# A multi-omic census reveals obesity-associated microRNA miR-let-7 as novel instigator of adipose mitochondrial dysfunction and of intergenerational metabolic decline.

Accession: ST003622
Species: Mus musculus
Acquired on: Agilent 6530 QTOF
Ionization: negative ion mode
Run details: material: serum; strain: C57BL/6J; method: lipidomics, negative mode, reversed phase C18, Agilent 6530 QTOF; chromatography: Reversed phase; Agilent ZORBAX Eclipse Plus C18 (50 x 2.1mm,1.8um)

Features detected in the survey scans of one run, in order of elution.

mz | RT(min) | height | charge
908.996 | 11.57 | 1.2e3 | -
449.010 | 11.58 | 1.7e3 | -
441.255 | 11.58 | 1.4e3 | -
227.200 | 11.58 | 1.3e3 | -
139.006 | 11.58 | 1.2e3 | -
827.007 | 11.58 | 1.2e3 | -
198.974 | 11.58 | 2.0e3 | -
745.020 | 11.58 | 1.4e3 | -
814.987 | 11.58 | 1.1e3 | -
373.199 | 11.58 | 1.1e3 | -
217.121 | 11.59 | 2.4e3 | -
531.003 | 11.59 | 1.7e3 | -
489.282 | 11.59 | 1.5e3 | -
814.996 | 11.59 | 1.2e3 | -
160.057 | 11.59 | 1.1e3 | -
101.017 | 11.60 | 1.7e3 | -
487.303 | 11.60 | 1.5e3 | -
212.096 | 11.62 | 1.6e3 | -
489.294 | 11.62 | 1.2e3 | -
997.004 | 11.62 | 1.1e3 | -
358.997 | 11.63 | 1.9e3 | -
220.998 | 11.63 | 1.5e3 | -
423.134 | 11.63 | 1.5e3 | -
381.223 | 11.63 | 1.3e3 | -
241.215 | 11.63 | 1.3e3 | -
726.978 | 11.63 | 1.1e3 | -
520.964 | 11.63 | 2.2e3 | -
225.019 | 11.63 | 1.8e3 | -
169.059 | 11.63 | 1.4e3 | -
102.933 | 11.63 | 1.2e3 | -
449.003 | 11.64 | 1.8e3 | -
307.997 | 11.64 | 1.5e3 | -
301.008 | 11.64 | 1.4e3 | -
274.961 | 11.64 | 1.1e3 | -
581.032 | 11.65 | 1.9e3 | -
711.019 | 11.65 | 1.2e3 | -
155.027 | 11.66 | 1.8e3 | -
554.008 | 11.66 | 1.6e3 | -
663.031 | 11.66 | 1.5e3 | -
1030.995 | 11.66 | 1.2e3 | -
622.003 | 11.66 | 1.1e3 | -
401.133 | 11.67 | 1.3e3 | -
155.000 | 11.68 | 2.8e3 | -
482.150 | 11.68 | 1.7e3 | -
635.027 | 11.68 | 1.4e3 | -
261.134 | 11.68 | 1.2e3 | -
271.083 | 11.68 | 1.1e3 | -
233.031 | 11.68 | 1.2e3 | -
225.025 | 11.69 | 1.9e3 | -
219.004 | 11.69 | 1.7e3 | -
403.120 | 11.69 | 1.4e3 | -
896.991 | 11.69 | 1.3e3 | -
415.304 | 11.69 | 1.2e3 | -
629.018 | 11.70 | 1.5e3 | -
138.020 | 11.70 | 1.2e3 | -
297.079 | 11.71 | 1.5e3 | -
469.275 | 11.71 | 1.2e3 | -
489.291 | 11.71 | 1.1e3 | -
159.076 | 11.72 | 2.5e3 | -
381.229 | 11.72 | 1.1e3 | -
403.112 | 11.72 | 1.1e3 | -
322.988 | 11.72 | 1.1e3 | -
240.095 | 11.73 | 1.7e3 | -
146.970 | 11.74 | 1.6e3 | -
238.996 | 11.74 | 1.4e3 | -
169.060 | 11.74 | 1.2e3 | -
192.961 | 11.74 | 1.1e3 | -
529.016 | 11.75 | 1.7e3 | -
384.997 | 11.75 | 1.3e3 | -
463.181 | 11.75 | 1.2e3 | -
775.015 | 11.75 | 1.2e3 | -
814.987 | 11.75 | 1.1e3 | -
483.137 | 11.76 | 1.1e3 | -
225.995 | 11.77 | 1.5e3 | -
447.018 | 11.78 | 2.5e3 | -
423.128 | 11.78 | 1.6e3 | -
142.115 | 11.78 | 1.5e3 | -
958.975 | 11.78 | 1.3e3 | -
422.130 | 11.79 | 3.0e3 | -
447.023 | 11.79 | 2.8e3 | -
225.023 | 11.79 | 2.1e3 | -
1012.985 | 11.79 | 1.2e3 | -
381.161 | 11.80 | 1.3e3 | -
197.962 | 11.80 | 1.3e3 | -
560.996 | 11.81 | 1.3e3 | -
381.226 | 11.81 | 1.2e3 | -
217.121 | 11.82 | 2.3e3 | -
174.002 | 11.82 | 1.6e3 | -
308.001 | 11.82 | 1.4e3 | -
704.005 | 11.82 | 1.1e3 | -
297.081 | 11.82 | 1.6e3 | -
299.144 | 11.82 | 1.5e3 | -
693.014 | 11.82 | 1.3e3 | -
226.981 | 11.82 | 1.2e3 | -
274.962 | 11.82 | 1.2e3 | -
768.998 | 11.82 | 1.2e3 | -
113.070 | 11.83 | 2.9e3 | -
155.005 | 11.83 | 2.7e3 | -
554.013 | 11.83 | 1.3e3 | -
401.133 | 11.83 | 1.1e3 | -
